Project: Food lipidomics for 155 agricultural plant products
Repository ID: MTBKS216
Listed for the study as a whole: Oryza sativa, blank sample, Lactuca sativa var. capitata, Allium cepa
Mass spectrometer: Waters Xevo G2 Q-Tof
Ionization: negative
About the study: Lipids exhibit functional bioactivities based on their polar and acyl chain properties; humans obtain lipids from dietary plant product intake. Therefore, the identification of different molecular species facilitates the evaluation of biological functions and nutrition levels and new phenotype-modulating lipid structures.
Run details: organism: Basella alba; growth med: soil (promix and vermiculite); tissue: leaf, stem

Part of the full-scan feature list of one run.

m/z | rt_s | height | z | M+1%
180.839 | 477 | 7.8e2 | - | -
1117.883 | 477 | 5.4e2 | - | -
101.933 | 477 | 4.1e2 | - | -
1119.907 | 477 | 2.8e2 | - | -
107.025 | 477 | 2.7e2 | - | -
694.455 | 477 | 3.6e2 | - | -
975.771 | 477 | 3.1e2 | - | -
136.051 | 477 | 2.9e2 | - | -
322.714 | 477 | 2.7e2 | - | -
696.461 | 477 | 4.5e2 | - | -
733.455 | 478 | 2.2e2 | - | -
802.559 | 478 | 2.2e2 | - | -
974.781 | 478 | 4.6e2 | - | -
1001.785 | 478 | 4.2e2 | - | -
134.038 | 478 | 4.1e2 | - | -
221.847 | 478 | 2.6e2 | - | -
732.444 | 478 | 2.2e2 | - | -
870.633 | 478 | 2.5e2 | - | -
300.207 | 478 | 2.4e2 | - | -
697.478 | 479 | 2.2e2 | - | -
695.466 | 479 | 5.7e2 | 1 | 46
989.773 | 479 | 4.4e2 | 1 | 32
1000.784 | 479 | 3.6e2 | - | -
187.942 | 479 | 2.6e2 | - | -
1447.931 | 479 | 2.2e2 | - | -
961.766 | 480 | 7.1e2 | 1 | 70
142.882 | 480 | 4.6e2 | - | -
1118.872 | 480 | 2.4e2 | - | -
106.041 | 480 | 3.0e2 | - | -
973.792 | 480 | 7.8e2 | - | -
988.778 | 480 | 6.0e2 | - | -
695.479 | 480 | 4.0e2 | - | -
985.806 | 480 | 4.0e2 | - | -
694.451 | 480 | 2.5e2 | - | -
144.882 | 481 | 3.5e2 | - | -
219.846 | 481 | 2.7e2 | - | -
1143.913 | 481 | 7.0e2 | - | -
754.433 | 481 | 3.4e2 | - | -
697.486 | 481 | 4.4e2 | - | -
988.793 | 481 | 4.2e2 | - | -
698.479 | 481 | 2.7e2 | - | -
124.053 | 481 | 2.4e2 | - | -
670.457 | 482 | 4.1e2 | - | -
1144.915 | 482 | 4.9e2 | - | -
199.809 | 482 | 3.3e2 | - | -
299.203 | 482 | 6.4e2 | - | -
101.936 | 482 | 3.1e2 | - | -
219.842 | 482 | 2.5e2 | - | -
672.485 | 482 | 2.8e2 | - | -
734.453 | 482 | 2.8e2 | - | -
756.445 | 483 | 2.3e2 | - | -
485.284 | 483 | 2.2e2 | - | -
136.047 | 483 | 3.5e2 | - | -
870.616 | 483 | 3.5e2 | - | -
952.521 | 483 | 2.2e2 | - | -
972.781 | 483 | 6.3e2 | - | -
1143.901 | 484 | 6.8e2 | - | -
134.038 | 484 | 3.7e2 | - | -
123.056 | 484 | 2.8e2 | - | -
144.885 | 484 | 2.5e2 | - | -
691.439 | 484 | 4.7e2 | - | -
983.806 | 484 | 4.7e2 | - | -
195.812 | 484 | 4.5e2 | - | -
159.976 | 484 | 2.4e2 | - | -
1014.808 | 485 | 3.6e2 | - | -
972.761 | 485 | 3.7e2 | - | -
989.764 | 485 | 3.2e2 | - | -
951.518 | 485 | 2.7e2 | - | -
672.472 | 486 | 3.1e2 | - | -
937.550 | 486 | 2.3e2 | - | -
261.891 | 486 | 2.6e2 | - | -
127.052 | 486 | 2.2e2 | - | -
146.966 | 486 | 3.0e2 | - | -
1144.922 | 486 | 2.5e2 | - | -
199.808 | 487 | 3.2e2 | - | -
696.468 | 487 | 2.8e2 | - | -
870.624 | 487 | 3.5e2 | - | -
187.942 | 487 | 3.4e2 | - | -
984.789 | 487 | 2.6e2 | - | -
195.813 | 487 | 5.6e2 | - | -
937.531 | 487 | 4.5e2 | - | -
988.794 | 487 | 3.2e2 | - | -
732.440 | 487 | 5.2e2 | - | -
137.029 | 488 | 4.1e2 | - | -
146.962 | 488 | 3.1e2 | - | -
322.711 | 488 | 2.6e2 | - | -
199.803 | 488 | 5.0e2 | - | -
144.883 | 488 | 4.1e2 | - | -
136.053 | 488 | 3.3e2 | - | -
938.532 | 488 | 2.8e2 | - | -
972.772 | 489 | 2.5e2 | - | -
695.473 | 489 | 5.7e2 | - | -
219.842 | 489 | 3.8e2 | - | -
791.408 | 489 | 2.6e2 | - | -
999.817 | 489 | 4.6e2 | - | -
987.773 | 489 | 3.9e2 | 1 | 67
937.537 | 490 | 7.0e2 | - | -
299.205 | 490 | 3.6e2 | - | -
136.051 | 490 | 3.2e2 | - | -
951.519 | 490 | 2.8e2 | - | -
